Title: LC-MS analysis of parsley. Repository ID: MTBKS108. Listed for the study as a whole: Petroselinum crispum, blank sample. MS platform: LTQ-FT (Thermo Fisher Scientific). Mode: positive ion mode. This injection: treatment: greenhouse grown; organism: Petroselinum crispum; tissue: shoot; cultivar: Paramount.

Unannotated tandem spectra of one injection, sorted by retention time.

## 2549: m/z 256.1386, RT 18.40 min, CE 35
124.0098:100 238.0853:28 211.8926:16 210.0257:15 238.9949:15 155.0954:15 130.1124:14 227.9231:9 113.8544:7 196.0279:3 130.9245:3 220.2258:3 171.0833:2 200.2410:2 101.9381:2 151.1516:2

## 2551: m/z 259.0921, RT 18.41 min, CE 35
129.9144:100 241.1978:2

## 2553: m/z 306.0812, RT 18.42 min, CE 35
130.0024:100 287.9758:21 259.9371:18 176.9704:5 269.8303:3 262.0893:3 247.0708:2

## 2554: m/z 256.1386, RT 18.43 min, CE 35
124.0134:100 238.9824:25 237.9240:24 155.0921:18 212.0844:14 228.0047:11 130.0852:11 209.9979:9 195.9778:6 191.0137:3 162.2075:3 220.8082:2 113.9788:2 220.0354:2

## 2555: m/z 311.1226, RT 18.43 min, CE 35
182.0930:100 270.0229:70 292.9945:67 283.1586:54 294.1324:27 275.0859:22 265.0789:15 252.2112:14 195.0277:9 266.0429:7 233.1707:6 205.0473:6 163.2067:5 130.0097:5 94.9734:5 250.9317:4 179.0210:4 234.0184:4 147.9079:4 282.0774:4 241.1437:4 301.8954:4 193.2460:3 188.1774:3 211.0502:3 196.9662:3 262.9025:3 136.0840:3

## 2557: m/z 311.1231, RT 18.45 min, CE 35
182.0491:100 293.0897:82 269.8826:57 283.1048:31 264.9981:20 294.0930:17 275.1329:16 129.9599:14 268.8953:9 253.1678:6 195.2140:5 171.1104:4 201.2283:4 109.0734:3 188.9857:3 147.1049:3 252.2693:3 117.8716:3 104.9903:3 130.8803:2 249.0369:2 209.1970:2 266.2805:2 122.9307:2 207.0862:2 222.0894:2

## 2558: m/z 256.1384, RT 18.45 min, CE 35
124.0076:100 238.0348:34 239.0810:21 212.1352:18 210.2414:16 130.0091:12 155.0610:11 195.9546:7 113.8799:5 228.1166:5 191.0382:3 220.8889:3 102.1043:3 214.0244:2 214.9941:2 177.0605:2

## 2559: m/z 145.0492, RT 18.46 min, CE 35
126.9527:100 98.9443:25

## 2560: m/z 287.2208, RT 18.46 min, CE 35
268.7448:100 203.0170:53 225.0665:47 124.0680:37 205.9977:36 270.1694:29 199.1257:29 227.2089:28 240.8239:21 174.8473:20 125.0108:19 259.0623:17 176.8948:16 257.2105:16 110.9876:16 222.9757:14 271.8014:11 277.9205:11 231.1538:9 178.1955:8 145.1835:7 213.1595:7 197.0262:7 159.0118:7 207.1331:7 200.1280:6 241.9602:6 184.1928:5

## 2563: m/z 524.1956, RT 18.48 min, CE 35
181.9904:100 397.0038:97 184.1641:30 164.9698:20 428.0581:20 183.0488:18 166.0670:17 350.0314:17 382.1768:13 363.9745:12 509.0685:8 484.0324:8 392.4075:7 485.1478:7 276.9391:6 317.8895:5 467.9135:4 379.2760:4 217.0961:3 349.3498:3

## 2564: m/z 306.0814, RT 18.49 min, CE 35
130.0023:100 288.1509:11 177.0620:5 144.0146:4 289.1715:3 244.0342:2

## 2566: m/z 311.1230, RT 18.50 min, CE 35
182.1104:100 269.9460:34 292.9576:31 294.1359:21 283.2055:19 264.9975:15 164.1768:5 195.0861:4 129.8779:4 131.0253:4 136.1620:4 275.2892:3 114.0082:3 251.1875:3 255.0475:3 170.0173:2 180.9748:2 253.2292:2 284.1651:2 296.3114:2

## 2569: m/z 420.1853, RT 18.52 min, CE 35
182.0537:100 164.9521:15 136.0305:10 402.3990:3 146.9099:2

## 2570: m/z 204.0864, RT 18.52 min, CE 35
186.0237:100 59.9856:96 168.0092:95 145.0104:73 113.8964:68 126.0614:55 155.9952:34 137.9519:34 187.0023:32 163.0150:28 95.8689:23 143.8590:19 84.9068:19 158.1048:17 150.0027:12 162.0106:11 127.0130:11 181.0227:10 83.9758:7 176.1286:7 171.9995:5 97.0176:5 83.0519:4 108.8609:3 195.2508:3 99.0655:3 189.1278:3 147.0103:3

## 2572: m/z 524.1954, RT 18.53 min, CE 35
182.0482:100 397.0089:99 165.0158:43 183.0973:42 349.3488:32 184.0658:29 428.1392:19 480.2301:15 336.6697:13 350.1421:13 509.0885:11 346.0174:10 508.2473:10 462.7770:9 303.6791:8 413.3608:6 384.1641:6 441.1624:5 371.3959:5 505.4456:5 315.2587:5 167.1252:4 345.2753:4 442.9401:4 280.9096:4 412.2318:4 497.8809:4 325.3323:3

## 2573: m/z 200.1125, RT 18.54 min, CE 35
182.9391:100 182.0218:95 154.0807:21 152.0114:14 172.0907:14 164.0158:10 155.9703:8 69.0416:7 159.0662:6 140.1193:6 97.0715:6 83.0269:6 146.0247:5 121.9674:4 135.8490:4 169.9877:4 115.0323:4 99.9934:3 126.0360:3 112.0168:3 81.0199:3 144.1473:3 102.0688:3 88.1027:3 127.0311:3 191.0667:3 138.0098:2 86.0583:2

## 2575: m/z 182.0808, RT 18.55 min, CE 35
164.9644:100 135.9995:25

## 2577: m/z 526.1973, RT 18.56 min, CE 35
181.9974:100 183.0893:35 397.1866:34 165.0603:19 350.2167:14 336.8265:13 184.1006:12 508.0426:11 349.0408:10 364.2346:6 298.9805:5 417.4722:5 346.0609:4 301.0952:4 435.9204:4 365.4091:4 406.1246:4 379.1586:4 466.4495:4 335.1483:3 147.8348:3 435.1080:3 321.1914:2 481.8555:2 300.1489:2 347.3819:2 165.9688:2

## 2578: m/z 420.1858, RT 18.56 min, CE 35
181.9676:100 165.0033:18 136.0306:7 402.0968:4 308.1262:3

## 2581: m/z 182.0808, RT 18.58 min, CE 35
164.9550:100 135.9828:24

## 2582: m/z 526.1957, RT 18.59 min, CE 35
182.0074:100 396.8933:41 182.8934:15 363.9341:13 481.1437:13 347.3947:10 184.0598:10 350.1592:9 303.9897:7 463.8392:7 428.0720:6 336.1511:6 507.1743:5 349.0714:5 166.0363:5 167.0627:4 478.2828:4 471.9074:4 344.8027:4 392.7685:3 202.9701:3

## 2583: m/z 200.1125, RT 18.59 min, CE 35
182.0285:100 183.0687:98 154.1031:14 172.0818:11 158.8589:9 164.0798:9 122.1614:6 113.8565:6 152.0445:6 170.1794:5 95.0627:5 97.9693:4 110.9190:4 97.0056:4 190.7969:4 129.9428:4 142.0408:3 85.9507:3 110.1243:3 100.0768:3 129.1733:3 70.0032:3 154.8916:3 171.1057:3 157.9822:3 112.1321:3 81.0498:3 100.9730:2

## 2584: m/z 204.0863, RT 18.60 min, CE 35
168.0539:100 185.9999:90 59.9669:79 113.9956:69 145.0498:65 126.0039:50 187.0428:31 156.0899:31 162.9777:29 144.0007:22 138.0237:20 95.9647:19 84.9747:16 158.0696:10 162.0514:8 84.0038:7 127.0727:6 180.9463:6 176.1594:5 149.9607:5 161.0964:5 67.9914:3 83.0630:3 173.8830:3 146.8703:3 99.0148:2

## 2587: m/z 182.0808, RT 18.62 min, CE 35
164.9463:100 135.9808:21

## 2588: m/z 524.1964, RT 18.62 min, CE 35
182.0351:100 397.0530:94 165.0382:34 183.9499:22 364.0480:14 166.9633:12 183.0313:9 244.2372:8 510.1151:8 507.8934:7 428.3285:6 350.2126:6 420.4553:5 290.9230:5 203.0044:5 300.1437:4 433.1118:4 307.1293:4 325.3811:3 277.0436:3 481.8464:3 346.0396:3 349.0515:3 382.2307:3

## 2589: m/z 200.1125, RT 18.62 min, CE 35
183.0426:100 181.9421:85 172.0066:12 158.9690:10 154.1924:8 112.1331:8 130.0054:6 136.0975:6 87.9647:5 164.0900:5 140.0932:5 142.1828:4 83.9218:4 97.0082:3 151.9829:3 99.9172:3 98.0563:3 186.0964:3 170.0712:3 127.9834:3 126.9200:3 156.0351:3 138.1148:2 134.0374:2 122.0781:2 171.0019:2 111.0888:2

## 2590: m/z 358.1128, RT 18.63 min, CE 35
339.3975:100 196.1351:46 328.0068:39 297.8539:24 266.1233:18 181.9613:17 106.0632:15 338.6560:12 267.2559:12 282.2505:10 245.2231:9 283.3181:8 252.1933:8 154.0623:8 288.9388:8 118.1464:8 334.1166:7 301.7631:6 171.0029:6 298.6939:6 229.2136:5 141.1447:5 287.9374:5 198.0929:4 316.0706:4 178.2222:4 255.3203:3

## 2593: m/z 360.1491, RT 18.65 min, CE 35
324.9428:100 342.9521:86 341.3078:52 300.0510:41 342.2798:28 307.0444:17 288.8384:16 324.2591:16 198.0390:15 311.9379:9 316.0175:6 297.9279:6 144.9393:4 126.9488:4 295.1927:4 202.1607:4 314.2486:4 130.1678:3 321.9382:3 179.9780:2 207.1364:2 275.8690:2

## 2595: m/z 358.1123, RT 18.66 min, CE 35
339.7635:100 296.3475:27 312.1867:21 195.9771:21 314.2938:10 298.3372:8 102.0479:7 286.7347:7 270.9990:7 328.0704:6 317.0339:6 329.2050:5 228.9813:5 322.3653:4 281.2671:4 267.0392:4 313.2910:4 182.0067:3 237.1762:3 330.0092:3 234.1333:3 243.0034:3 310.0860:3 270.0574:3 294.3689:3 269.0102:2 252.9667:2

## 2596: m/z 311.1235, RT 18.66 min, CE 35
183.0688:100 270.9380:45 294.3383:24 295.1393:12 182.2305:9 129.9978:9 164.9869:9 293.2505:6 147.1031:6 270.1511:5 284.2930:3 253.1151:3 277.2280:3 242.3052:2 115.1426:2

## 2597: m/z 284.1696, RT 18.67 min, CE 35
249.0261:100 266.1708:62 270.1446:43 248.2704:41 239.1306:20 104.9811:20 230.9723:18 152.0605:18 196.1199:11 230.1611:10 237.9843:10 94.9670:10 126.9983:6 149.0628:6 213.0240:5 165.1332:4 96.9623:4 256.2173:4 224.0280:4 135.0027:3 121.0260:3 242.2062:3 172.1093:3 180.1846:3 185.0495:3 240.2346:3 109.9671:3 136.0178:3

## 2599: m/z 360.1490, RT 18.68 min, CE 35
324.8479:100 342.7472:73 300.0963:21 162.9929:7 198.1295:6 276.9167:6 289.0698:6 258.8097:6 180.2330:5 314.2847:3 126.9996:3 244.0846:2 289.7187:2

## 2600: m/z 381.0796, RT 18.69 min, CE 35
363.0137:100 218.8755:54 318.9858:47 201.0556:35 290.9907:27 335.0400:14 365.1628:14 320.7245:11 345.0597:9 252.2090:9 308.3774:8 316.2374:7 234.1645:7 232.9963:7 154.0992:7 363.9664:5 265.0621:5 117.0456:5 185.1567:5 321.3630:4 205.0060:4 260.8610:4 321.9730:3 156.0892:3 139.0675:3 331.1113:3 130.1505:3 268.9627:3

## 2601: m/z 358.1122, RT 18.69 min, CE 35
296.3021:100 195.9801:84 314.3394:68 312.3196:54 229.0664:43 106.0761:42 297.6724:37 182.1003:35 286.2690:33 344.1147:18 328.2370:16 289.9745:11 281.0405:10 272.0865:9 301.0606:9 348.1924:9 226.1410:9 256.1229:9 179.2053:8 329.3845:8 119.9267:7 130.0683:6

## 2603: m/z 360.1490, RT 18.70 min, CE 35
343.2435:100 315.2523:76 343.9507:41 301.0857:38 226.9025:23 211.2260:15 129.9541:12 177.9868:11 296.2737:11 330.8288:10 124.1159:10 229.1902:10 319.8333:10 317.2242:9 274.1928:9 277.8394:8 263.0848:7 312.9341:7 180.8717:7 171.1625:6 254.8598:6 265.1771:6 299.7741:6 199.0390:6 345.2493:5 126.9560:5 131.1443:5 297.0200:4

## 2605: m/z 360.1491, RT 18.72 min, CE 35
324.8335:100 342.7596:74 300.0201:28 288.8633:16 198.0247:11 307.0410:6 312.0308:6 314.0756:5 329.9183:5 276.7341:5 253.9550:4 145.0550:3 259.1274:3 162.0302:3 143.0647:3 244.2419:3 232.0240:3 180.2150:3

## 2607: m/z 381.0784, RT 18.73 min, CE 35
363.0692:100 319.0157:43 219.0826:42 201.0501:38 290.8795:24 251.0557:17 345.1896:16 320.9107:16 287.1636:9 265.0547:7 336.8722:7 335.0043:6 232.9230:6 309.2487:6 371.8785:4 365.3091:4 284.2221:4 176.1752:4 159.0293:3 352.8795:3 183.0441:3 191.2297:3 292.9742:3 123.0694:3 249.0861:3 332.7899:3 234.2162:2 361.7165:2

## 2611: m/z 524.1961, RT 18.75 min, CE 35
182.0749:100 165.0262:16

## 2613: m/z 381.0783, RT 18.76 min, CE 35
363.0721:100 219.1303:56 200.9919:49 319.1332:45 291.0475:33 344.9402:30 130.0759:24 265.1393:13 215.9006:12 337.2747:11 293.1060:10 347.0433:10 275.1535:9 365.3622:8 252.2648:7 363.8763:6 284.1843:5 301.0323:5 324.1059:5 325.3752:5 138.9623:4 250.9195:4 335.4088:4 246.9246:4 297.0585:4 283.2454:3 332.8937:3 249.0508:3

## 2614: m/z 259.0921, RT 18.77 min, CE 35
129.9332:100 240.9697:7 83.9215:2

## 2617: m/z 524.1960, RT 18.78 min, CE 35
182.0150:100 164.9966:16 506.0014:3

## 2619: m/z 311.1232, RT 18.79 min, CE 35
182.9090:100 270.9114:37 147.0611:11 164.9919:10 130.0000:9 295.2210:7 284.1293:6 267.1600:4 129.0042:3 275.8951:3 265.9702:3 150.1603:2

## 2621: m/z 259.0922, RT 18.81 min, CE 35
129.8954:100 241.0367:9 231.2235:3

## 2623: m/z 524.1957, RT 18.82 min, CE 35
182.0167:100 164.9821:13 361.8093:3 343.8496:3 506.1055:2

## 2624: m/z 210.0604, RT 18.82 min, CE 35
192.8634:100 174.8837:5

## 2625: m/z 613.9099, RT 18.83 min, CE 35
438.1805:100 598.5773:76 481.3626:52 595.1290:44 596.6417:43 200.0766:39 484.9193:37 597.2886:29 356.2336:27 569.5344:21 515.5791:19

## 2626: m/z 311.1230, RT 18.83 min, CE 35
182.0823:100 270.0792:34 293.2914:32 283.2184:9 294.1636:7 265.1139:6 253.1627:5 130.1142:4 235.2462:3 287.7430:3 188.0431:3 266.9899:3 131.0428:2 236.0896:2 170.0856:2 166.1578:2

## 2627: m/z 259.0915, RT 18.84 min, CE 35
129.9293:100 241.0742:5 229.2588:2

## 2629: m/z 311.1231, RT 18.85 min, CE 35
182.0374:100 269.9696:64 292.9886:63 282.9973:33 265.0175:14 275.0737:14 294.0102:9 129.9408:6 187.9860:4 194.9403:4 268.2675:4 190.9754:4 151.0932:4 267.2776:4 170.2201:4 246.9955:4 177.0184:3 190.1513:3 213.1483:3 130.8630:3 171.8878:3 294.9854:2 221.1104:2 109.0899:2

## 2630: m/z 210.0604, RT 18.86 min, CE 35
192.9298:100 174.9641:4

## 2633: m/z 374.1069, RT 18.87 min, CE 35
182.1006:100 356.2208:98 328.2786:42 355.3782:27 329.0259:20 344.2646:18 281.8919:15 283.3383:13 319.9493:12 227.9700:10 291.0970:10 277.7089:10 136.1217:9 310.9587:8 133.0445:8 299.2894:8 286.0676:8 197.1526:7 280.8117:6 136.8742:5 320.8340:5 115.0391:4 332.6706:4 258.8984:4 129.8899:4 331.8820:4 184.9885:4
